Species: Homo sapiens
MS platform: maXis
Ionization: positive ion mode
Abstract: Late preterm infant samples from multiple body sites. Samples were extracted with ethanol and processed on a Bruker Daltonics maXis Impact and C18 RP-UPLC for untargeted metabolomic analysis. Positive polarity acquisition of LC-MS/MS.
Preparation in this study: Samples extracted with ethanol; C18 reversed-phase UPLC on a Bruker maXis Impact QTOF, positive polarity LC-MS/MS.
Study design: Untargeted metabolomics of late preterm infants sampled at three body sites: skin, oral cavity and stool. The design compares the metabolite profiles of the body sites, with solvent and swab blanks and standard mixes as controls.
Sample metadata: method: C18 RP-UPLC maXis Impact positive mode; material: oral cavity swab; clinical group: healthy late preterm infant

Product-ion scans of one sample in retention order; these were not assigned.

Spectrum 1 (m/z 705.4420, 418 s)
705.4362 100.00
365.1422 18.01
133.0889 11.74
702.4268 10.09
702.9288 7.96
247.2097 7.73
89.0628 7.67
177.1155 5.54
291.2370 5.26
703.4321 3.74

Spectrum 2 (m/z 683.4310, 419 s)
683.4225 100.00
133.0887 11.58
680.4141 10.91
680.9152 8.76
247.2101 7.17
89.0625 6.60
177.1154 5.79
291.2362 5.18
681.4177 3.61
365.1428 3.60

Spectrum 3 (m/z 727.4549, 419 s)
727.4493 100.00
133.0884 13.76
724.4409 9.03
724.9454 8.11
247.2100 7.90
89.0631 7.49
177.1152 6.94
291.2365 6.54
144.0800 5.22
725.4468 4.32

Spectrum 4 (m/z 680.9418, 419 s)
365.1424 100.00
133.0885 55.81
337.1106 42.09
247.2100 38.96
89.0626 34.59
177.1152 28.20
291.2365 26.59
366.1451 19.82
144.0803 17.47
121.0675 17.43

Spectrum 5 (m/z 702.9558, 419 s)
133.0886 100.00
365.1423 79.30
247.2089 65.28
89.0629 60.45
177.1153 53.56
291.2370 51.27
121.0672 28.54
451.2388 25.44
166.0942 24.44
144.0806 22.51

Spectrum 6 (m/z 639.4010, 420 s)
639.3955 100.00
636.3878 15.45
133.0885 11.02
636.8884 9.92
89.0626 7.46
247.2090 7.23
121.0669 5.66
177.1155 5.65
637.3900 5.15
291.2357 5.03

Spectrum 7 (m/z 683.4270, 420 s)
683.4225 100.00
680.4142 12.14
133.0885 12.07
680.9156 9.25
247.2096 7.35
89.0622 7.08
366.1458 6.11
291.2370 5.57
177.1158 5.49
365.1419 4.69

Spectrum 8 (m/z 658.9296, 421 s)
133.0889 100.00
247.2099 73.55
89.0628 72.17
177.1151 56.79
291.2368 52.69
365.1423 46.18
144.0804 29.78
121.0673 29.24
166.0946 28.04
451.2382 27.83

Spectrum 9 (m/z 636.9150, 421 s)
133.0889 100.00
247.2102 63.71
89.0625 60.04
177.1156 49.30
291.2368 47.85
144.0803 30.27
121.0677 29.84
633.4292 27.28
451.2386 25.98
337.1100 24.64

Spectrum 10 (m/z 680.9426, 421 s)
365.1422 100.00
337.1105 46.12
133.0887 29.32
366.1460 21.95
247.2088 21.42
89.0630 18.38
177.1151 17.91
291.2368 15.52
144.0796 11.90
677.4555 11.36

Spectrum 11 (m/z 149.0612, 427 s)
105.0365 100.00
95.0511 30.74
77.0413 25.05
149.0625 12.47
106.0386 10.53

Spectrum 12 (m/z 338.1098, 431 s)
338.1096 100.00
277.0977 46.02
259.0904 41.74
207.0579 35.90
167.0710 35.10
335.1909 34.04
163.0816 33.78
81.0720 29.53
158.0645 29.26
251.0880 26.33

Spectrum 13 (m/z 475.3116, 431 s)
473.3483 100.00
475.3103 59.57
472.3030 24.10
472.8038 16.61
133.0866 6.64
89.0610 5.11
177.1133 3.06
251.0770 2.11

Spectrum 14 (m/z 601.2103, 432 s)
601.2094 100.00
381.0974 25.00
233.0800 19.51
382.1002 5.34
133.0874 3.64
479.1713 3.37
89.0609 2.39
234.0834 1.93
365.1380 1.54
163.0764 1.40

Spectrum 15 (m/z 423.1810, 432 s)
423.1822 100.00
301.1443 36.99
420.2838 25.76
371.2155 10.12
180.9909 7.55
353.2023 6.20
302.1447 4.57
152.9970 4.18
89.0619 4.07
421.2786 3.92

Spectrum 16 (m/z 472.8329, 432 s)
322.2291 100.00
133.0885 67.02
303.1863 66.32
89.0618 53.92
217.1299 52.12
359.2133 45.26
167.0660 42.14
371.2160 35.77
259.0869 33.54
322.7301 32.33

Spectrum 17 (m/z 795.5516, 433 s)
795.5512 100.00
793.5349 1.77
133.0874 0.99
89.0621 0.76
792.6014 0.58
177.1146 0.57

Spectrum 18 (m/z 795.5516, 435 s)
795.5513 100.00
793.5343 1.15
133.0880 0.87
792.6017 0.60

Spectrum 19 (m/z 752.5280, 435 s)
752.5284 100.00
749.5078 2.78
749.4518 2.30
750.5037 1.52
750.4537 1.39

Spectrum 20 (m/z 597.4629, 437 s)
133.0873 100.00
89.0619 62.94
177.1136 35.35
595.3827 23.35
381.0976 17.97
85.1038 16.20
233.0806 14.61
149.0621 12.71
163.0786 12.43
221.1399 10.86

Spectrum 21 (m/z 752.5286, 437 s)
751.5251 100.00
752.5284 39.09

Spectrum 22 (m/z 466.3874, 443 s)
133.0871 100.00
89.0619 99.17
177.1145 32.79
85.1041 23.96
283.1777 12.15
71.0875 10.93
239.1523 9.08
333.1924 8.51
289.1638 7.70
134.0919 7.34

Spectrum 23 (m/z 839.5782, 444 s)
839.5787 100.00
133.0877 1.40
89.0615 0.82
177.1142 0.71
835.6281 0.69
836.6272 0.60

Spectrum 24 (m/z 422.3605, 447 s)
89.0621 100.00
133.0876 73.63
274.1820 35.23
85.1036 31.27
239.1508 26.68
177.1126 19.21
180.9918 18.80
71.0888 10.02
152.9987 9.23
162.9804 8.67

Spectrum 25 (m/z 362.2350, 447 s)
362.2349 100.00
251.0816 20.86
277.1002 19.84
207.0564 15.23
233.0716 11.57
340.2213 9.74
321.1255 7.87
89.0254 7.04
181.0407 6.18
271.1331 6.07

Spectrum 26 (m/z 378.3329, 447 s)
89.0622 100.00
133.0878 54.39
85.1036 46.09
195.1245 40.21
230.1561 31.42
71.0887 23.13
151.0971 22.03
90.0662 10.84
251.0848 10.02
207.0573 8.80

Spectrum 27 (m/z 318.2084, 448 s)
318.2087 100.00
251.0806 44.73
207.0559 34.69
149.0603 30.44
277.0985 25.90
161.0671 22.33
150.0653 22.20
233.0723 21.69
105.0356 18.62
181.0383 14.47

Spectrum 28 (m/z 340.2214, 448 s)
340.2221 100.00
163.0776 38.21
298.2767 37.89
251.0819 37.06
105.0350 32.69
207.0558 21.42
280.2665 20.74
277.0981 19.96
233.0720 18.04
318.2094 17.43

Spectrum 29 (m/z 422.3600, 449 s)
180.9913 100.00
152.9963 40.97
162.9807 32.89
199.0017 15.58
134.9857 10.42
237.0540 4.71
181.9948 4.19

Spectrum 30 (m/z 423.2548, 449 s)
180.9914 100.00
152.9964 44.95
162.9809 35.74
199.0020 15.64
134.9858 12.13
237.0546 4.37
181.9951 4.32

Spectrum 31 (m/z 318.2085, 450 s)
318.2101 100.00
251.0811 35.74
149.0611 28.86
150.0643 28.59
207.0558 28.12
277.0990 27.81
233.0705 18.99
163.0294 15.54
205.0928 13.66
181.0409 13.54

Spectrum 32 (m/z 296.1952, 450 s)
296.1953 100.00
251.0816 46.92
207.0559 41.87
233.0715 38.96
277.0986 38.55
161.0670 31.27
183.0793 29.76
163.0287 26.86
181.0390 24.19
205.0918 16.41

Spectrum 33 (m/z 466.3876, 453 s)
89.0615 100.00
133.0876 89.06
85.1036 28.69
177.1134 26.76
71.0889 19.10
180.9911 17.25
252.1682 11.51
283.1762 11.19
134.0901 8.16
90.0655 7.09

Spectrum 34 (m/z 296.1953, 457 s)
296.1956 100.00
207.0556 49.02
251.0817 47.88
277.0963 39.01
233.0728 37.13
183.0793 32.47
205.0919 31.74
161.0676 29.57
163.0283 19.86
189.0441 17.81

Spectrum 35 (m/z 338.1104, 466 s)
338.1110 100.00
98.9772 55.11
158.9987 31.62
159.1171 22.05
177.0062 18.80
133.1035 16.05
107.0884 15.08
105.0708 14.43
121.1042 13.78
105.0350 13.62

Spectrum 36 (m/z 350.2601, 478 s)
331.2179 100.00
313.2079 50.54
149.0130 43.63
223.0513 30.79
167.0241 26.03
131.0022 25.44
112.0304 20.21
295.1946 17.35
332.2212 14.15
231.1445 11.79

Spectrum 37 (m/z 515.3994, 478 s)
515.3931 100.00
350.2603 77.98
350.7629 41.72
331.2175 41.41
231.1453 40.06
387.2448 27.32
223.0497 24.43
313.2089 16.05
149.0133 12.90
112.0306 12.87

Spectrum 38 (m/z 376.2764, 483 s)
339.2225 100.00
112.0293 55.27
223.0495 34.25
357.2332 30.76
149.0131 26.98
131.0032 19.17
121.0353 19.08
340.2255 17.79
167.0235 16.83
321.2123 14.62

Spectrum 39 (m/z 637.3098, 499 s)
581.2467 100.00
637.3103 37.28
393.0879 31.62
525.1837 28.86
582.2501 28.64
337.0259 22.44
526.1877 8.08
147.1178 5.60
583.2531 5.25
469.1206 5.07

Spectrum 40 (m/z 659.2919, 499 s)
659.2925 100.00
657.4597 22.68
582.2441 2.61
639.3175 2.32
583.2491 2.00
337.1088 1.88
526.1895 1.84
601.3184 1.69
133.1001 1.67
656.4481 1.49

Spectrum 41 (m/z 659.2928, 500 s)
659.2931 100.00
657.4603 60.69
639.3209 8.12
657.3911 7.31
656.4852 6.26
89.0618 5.69
149.1342 5.34

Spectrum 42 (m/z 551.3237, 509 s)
551.3211 100.00
449.2518 9.51
549.3831 9.06
477.2518 8.44
223.0638 8.20
549.3079 6.33
133.0871 6.29
495.2571 3.67
299.0605 3.32
451.2736 3.08

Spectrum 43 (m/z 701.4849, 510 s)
701.4860 100.00
699.4799 4.22
184.0739 3.86
365.1366 3.73
699.4538 3.38
310.2842 2.58
407.0669 2.25
309.2797 2.20
313.8222 1.42
121.1024 1.33

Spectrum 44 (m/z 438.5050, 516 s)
438.5062 100.00
311.2742 12.18
137.1348 4.56
173.1319 2.95
109.1052 2.89
241.1953 2.78
189.1666 2.62

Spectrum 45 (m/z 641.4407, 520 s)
641.4396 100.00
325.1977 17.58
337.1044 11.40
639.4608 6.10
638.4318 5.47
305.1576 4.81
338.1129 3.82
149.0602 2.88
447.2941 2.69
297.2827 2.58

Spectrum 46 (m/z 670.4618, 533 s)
670.4606 100.00
407.2041 11.72
447.2936 5.31
667.4688 4.88
365.1391 4.83
650.6194 4.07
667.4185 3.58
563.3875 3.49
389.2553 3.28
117.0911 3.24

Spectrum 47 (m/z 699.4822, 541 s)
699.4832 100.00
184.0743 28.76
447.2949 4.95
505.3400 4.18
697.4664 3.98
117.0919 3.91
389.2527 3.52
563.3804 3.42
175.1349 3.16
233.1749 2.03

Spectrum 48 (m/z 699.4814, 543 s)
699.4824 100.00
184.0749 19.67
389.2538 4.45
117.0932 4.23
447.2937 3.89
697.4732 2.87
621.4235 2.77
186.1238 2.57
505.3362 2.55
563.3749 2.44

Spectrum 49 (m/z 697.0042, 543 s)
693.4589 100.00
694.4622 82.37
695.4714 39.75
175.1343 35.50
505.3415 34.91
117.0904 30.93
389.2495 30.69
447.2957 30.08
563.3785 21.61
337.1065 20.08

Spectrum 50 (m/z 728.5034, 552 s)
728.5037 100.00
725.8354 16.55
725.5038 14.17
726.1724 10.13
724.9774 6.30
726.5079 5.53
447.2951 4.39
117.0923 4.03
505.3387 3.67
184.0728 3.15

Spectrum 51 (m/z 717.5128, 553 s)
117.0918 100.00
175.1349 71.48
447.2949 63.82
389.2530 62.26
563.3806 54.64
505.3375 45.04
621.4189 40.65
99.0826 36.96
679.4670 33.50
186.1241 31.69

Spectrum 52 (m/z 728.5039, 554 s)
728.5025 100.00
725.8388 13.92
725.5019 11.79
726.1723 8.93
447.2957 4.97
117.0918 3.59
505.3378 3.55
563.3802 3.39
726.5129 3.30
175.1343 3.04

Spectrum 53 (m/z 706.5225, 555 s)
365.1383 100.00
184.0745 47.63
117.0918 24.04
175.1330 16.48
366.1404 15.03
108.0876 12.83
157.1236 10.99
87.0461 8.07
99.0827 7.34
115.0761 6.93

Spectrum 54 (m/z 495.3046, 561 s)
495.3049 100.00
492.5534 9.90
493.5486 5.72
242.2862 3.16

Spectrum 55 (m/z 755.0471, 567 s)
175.1338 100.00
505.3374 90.87
447.2986 88.67
621.4205 88.48
389.2521 87.21
117.0919 86.72
184.0745 83.25
563.3795 83.15
233.1743 64.55
186.1242 55.42

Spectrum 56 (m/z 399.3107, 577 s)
399.3094 100.00
115.9656 10.61
396.4593 9.22
397.4617 5.67
116.9698 5.35
397.2990 4.77
133.9762 3.87
149.9884 3.60

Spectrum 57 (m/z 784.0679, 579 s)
184.0742 100.00
117.0917 49.24
621.4240 44.90
563.3795 44.38
175.1332 41.28
505.3368 39.55
186.1254 37.28
389.2540 35.60
447.2946 34.89
679.4638 28.25

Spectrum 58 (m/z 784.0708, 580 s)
184.0749 100.00
117.0922 56.25
505.3370 52.88
175.1336 52.73
389.2518 48.78
447.2961 44.21
563.3781 41.72
621.4203 37.21
157.1050 33.50
233.1748 30.44

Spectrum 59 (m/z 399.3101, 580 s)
399.3083 100.00
115.9656 14.67
117.9612 10.61
396.4604 10.38
116.9704 5.01
397.4650 4.92
133.9774 4.74
149.9904 3.48
131.9798 3.43

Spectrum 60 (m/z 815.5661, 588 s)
815.5665 100.00
175.1342 5.90
447.2960 5.56
621.4202 4.97
563.3790 4.62
505.3332 4.59
186.1252 4.45
117.0922 4.04
679.4652 3.89
737.5059 3.58

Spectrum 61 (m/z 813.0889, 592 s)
389.2528 100.00
621.4196 98.83
563.3794 97.80
679.4647 96.34
505.3358 92.87
117.0923 83.59
447.2959 76.46
186.1250 75.88
175.1328 73.58
233.1734 62.89

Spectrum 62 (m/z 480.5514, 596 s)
480.5524 100.00
257.2127 2.72
478.5233 2.69

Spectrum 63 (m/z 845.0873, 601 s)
845.0888 100.00
843.5811 9.18
447.2957 7.65
505.3354 7.49
679.4675 6.54
621.4204 6.07
117.0920 5.84
175.1336 5.30
563.3785 4.76
157.1025 3.82

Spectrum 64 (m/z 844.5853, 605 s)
844.5881 100.00
679.4668 6.83
737.5032 6.68
447.2983 6.62
389.2540 6.49
117.0913 5.97
621.4250 5.97
175.1356 5.58
563.3810 5.37
505.3423 5.33

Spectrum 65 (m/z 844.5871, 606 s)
844.5887 100.00
505.3359 8.14
621.4240 7.79
447.2964 7.71
563.3790 6.99
186.1253 6.52
117.0926 5.42
175.1333 5.37
389.2527 5.16
679.4634 4.04

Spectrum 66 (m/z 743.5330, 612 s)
157.1231 100.00
117.0910 96.39
438.2916 88.23
447.2967 85.69
409.2680 82.52
737.5101 81.84
563.3840 79.83
389.2514 78.22
186.1244 76.17
505.3400 75.29

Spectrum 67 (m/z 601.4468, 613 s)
317.1734 100.00
601.4480 39.82
411.3634 27.47
318.1770 18.15
412.3731 6.72
599.4276 6.72
319.1894 6.05
598.4724 3.28
365.1364 2.95
316.1671 2.05

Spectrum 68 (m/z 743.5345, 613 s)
409.2708 100.00
438.2902 87.70
117.0915 83.74
447.2934 75.39
563.3789 61.72
157.1214 59.72
175.1335 59.72
679.4695 59.72
505.3370 55.76
467.3105 55.57

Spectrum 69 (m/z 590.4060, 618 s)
590.4031 100.00
174.0757 10.92
505.3358 10.20
389.2541 8.53
447.2950 6.31
203.0924 5.78
563.3826 5.67
233.1109 5.40
117.0920 5.30
249.0638 5.11

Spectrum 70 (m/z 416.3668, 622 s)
151.0763 100.00
416.3671 27.66
150.0689 19.54
191.1073 18.62
152.0815 17.24
177.0922 4.58
205.1215 3.62
164.0845 3.21
122.0736 2.71
192.1142 2.20

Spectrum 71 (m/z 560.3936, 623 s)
560.3925 100.00
151.0771 6.39
133.0864 6.01
337.1091 5.94
292.0276 5.63
227.2022 4.93

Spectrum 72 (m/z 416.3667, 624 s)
151.0761 100.00
150.0687 21.51
416.3648 20.12
191.1069 19.32
152.0813 16.19
177.0911 4.27
205.1230 3.37
164.0849 3.20
123.0817 2.19
153.0857 2.12

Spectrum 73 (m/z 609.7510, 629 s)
609.7512 100.00
174.0734 12.82
447.2941 10.31
389.2535 9.75
232.1155 8.88
203.0955 7.64
204.0901 6.69
563.3808 6.59
505.3387 6.29
249.0660 4.88

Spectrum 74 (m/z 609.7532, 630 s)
609.7509 100.00
174.0720 11.32
389.2531 9.36
447.2956 8.44
505.3387 7.12
380.2487 6.60
563.3804 6.50
203.0945 6.07
249.0631 5.84
438.2922 5.40

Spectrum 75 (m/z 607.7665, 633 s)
174.0751 100.00
505.3412 81.05
203.0958 72.17
447.2951 69.38
389.2524 59.57
438.2959 50.00
232.1148 49.54
155.0797 49.10
261.1350 39.97
605.4304 37.45

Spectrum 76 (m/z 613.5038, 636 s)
613.5050 100.00
610.0858 13.60
610.4236 5.50
232.1186 2.78
610.7589 2.47
597.3221 2.42
423.1853 2.37
609.7480 2.17
447.2939 2.09
157.1221 1.94

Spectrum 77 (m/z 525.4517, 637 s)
525.4516 100.00
522.6009 13.28
523.6050 9.39

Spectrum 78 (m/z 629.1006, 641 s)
629.1010 100.00
317.1720 9.93
447.2943 9.87
563.3818 9.34
626.5070 8.52
409.2666 7.76
621.4257 7.08
505.3370 6.88
467.3110 6.10
389.2539 5.98

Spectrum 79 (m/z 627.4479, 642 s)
624.0371 100.00
625.0422 12.89
447.2933 12.12
625.5083 11.60
621.4171 11.53
389.2551 10.86
317.1722 10.61
563.3804 10.61
467.3136 9.91
505.3383 8.89

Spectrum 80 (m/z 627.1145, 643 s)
624.0374 100.00
625.0396 13.77
625.5052 12.82
447.2957 11.10
621.4209 9.67
623.0358 9.46
389.2519 9.01
505.3343 8.75
563.3825 8.24
409.2698 8.22

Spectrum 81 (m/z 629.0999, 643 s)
629.1011 100.00
621.4260 9.78
505.3363 8.83
447.2959 8.45
563.3796 7.77
117.0919 6.87
174.0732 5.67
438.2902 5.55
389.2524 5.30
467.3148 5.16

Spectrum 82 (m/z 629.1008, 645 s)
629.0994 100.00
621.4190 11.73
505.3356 10.84
447.2969 9.83
389.2503 9.48
117.0924 8.57
563.3782 8.56
203.0932 8.40
409.2682 7.92
174.0746 7.07

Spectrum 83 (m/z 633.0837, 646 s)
629.7681 100.00
629.4348 73.88
174.0730 47.44
232.1137 30.93
630.0971 28.20
203.0911 25.66
307.1061 24.73
261.1359 24.29
365.1495 23.29
505.3389 22.20

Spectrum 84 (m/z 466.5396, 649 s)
466.5370 100.00
180.9912 10.36
237.0559 3.66
152.9992 3.31

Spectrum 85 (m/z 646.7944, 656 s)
232.1164 100.00
337.1082 79.00
447.2929 71.88
563.3810 65.19
389.2510 63.87
505.3353 51.61
174.0718 48.88
621.4197 48.88
117.0915 45.17
380.2508 44.70

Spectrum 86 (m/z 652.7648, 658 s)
337.1058 100.00
649.1204 46.90
249.0621 28.96
649.4478 26.61
621.4201 26.39
232.1143 24.21
203.0929 23.86
174.0732 23.54
338.1076 22.64
307.1009 17.13

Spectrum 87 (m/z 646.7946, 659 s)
447.2962 100.00
389.2532 80.52
563.3787 68.80
505.3380 67.58
337.1060 65.67
175.1345 60.74
117.0919 54.44
621.4229 54.30
438.2910 52.59
409.2708 51.51

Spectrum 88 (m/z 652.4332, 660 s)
337.1070 100.00
648.7823 73.44
649.1133 64.84
649.4518 43.63
232.1150 26.27
338.1076 25.15
174.0734 20.36
203.0958 18.03
307.1056 16.67
481.2343 15.66

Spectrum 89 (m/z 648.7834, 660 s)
648.7827 100.00
337.1060 34.64
621.4201 20.50
447.2935 20.33
389.2535 18.97
563.3806 16.34
505.3376 13.90
438.2924 13.58
117.0922 11.61
409.2675 11.31

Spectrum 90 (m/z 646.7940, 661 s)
447.2937 100.00
505.3333 91.80
621.4207 89.50
389.2531 85.30
563.3774 70.21
467.3108 66.26
337.1045 61.87
117.0919 61.67
232.1160 58.69
175.1331 50.54

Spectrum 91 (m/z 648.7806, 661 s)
648.7806 100.00
337.1062 38.15
447.2969 17.27
621.4198 16.76
389.2536 15.39
563.3808 14.89
438.2878 12.62
505.3406 12.11
117.0918 11.23
409.2708 10.09

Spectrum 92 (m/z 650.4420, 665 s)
648.4479 100.00
648.1122 96.73
648.7816 62.70
337.1076 34.30
338.1110 9.07
117.0923 5.70
621.4174 5.53
563.3835 5.15
203.0936 4.99
389.2533 4.85

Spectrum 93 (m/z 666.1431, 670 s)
337.2762 100.00
505.3355 49.15
389.2508 45.75
467.3092 43.53
621.4229 40.38
337.1673 40.26
447.2927 39.21
411.2043 37.77
496.3306 30.47
663.4680 29.03

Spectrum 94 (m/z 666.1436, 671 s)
117.0922 100.00
505.3340 97.80
337.2749 96.83
447.2943 77.49
389.2537 71.14
337.1692 68.80
563.3795 64.01
621.4175 60.40
175.1354 56.40
174.0721 53.91

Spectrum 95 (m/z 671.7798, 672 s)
668.1292 100.00
668.4602 55.62
668.7973 25.68
203.0919 15.91
175.0721 12.25
365.1481 12.18
247.0492 11.99
209.0350 11.93
621.4249 11.80
539.2775 10.48

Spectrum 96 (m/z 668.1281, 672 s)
668.1274 100.00
447.2967 21.41
438.2900 19.09
389.2497 17.93
505.3369 16.25
621.4233 15.99
563.3829 13.84
337.2738 12.71
467.3128 12.51
380.2484 11.83

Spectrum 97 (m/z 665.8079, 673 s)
447.2959 100.00
117.0916 73.00
563.3764 65.33
389.2526 64.45
505.3357 54.05
175.1341 51.37
409.2707 49.73
621.4196 48.41
380.2457 45.95
525.3525 45.36

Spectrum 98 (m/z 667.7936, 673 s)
667.7947 100.00
447.2945 13.43
621.4245 10.61
505.3377 9.41
438.2912 9.08
467.3170 8.99
117.0919 8.53
409.2687 8.01
563.3787 7.51
389.2517 7.29

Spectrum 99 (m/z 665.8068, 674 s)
447.2963 100.00
563.3767 85.11
505.3347 83.74
117.0925 81.64
438.2908 80.91
389.2517 78.66
621.4197 71.29
409.2689 69.43
175.1337 62.60
496.3319 56.54

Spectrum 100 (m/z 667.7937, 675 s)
667.7943 100.00
447.2946 10.71
505.3361 9.00
409.2693 8.61
621.4232 8.48
467.3110 8.07
389.2516 8.00
563.3803 7.23
496.3316 7.06
438.2933 6.44
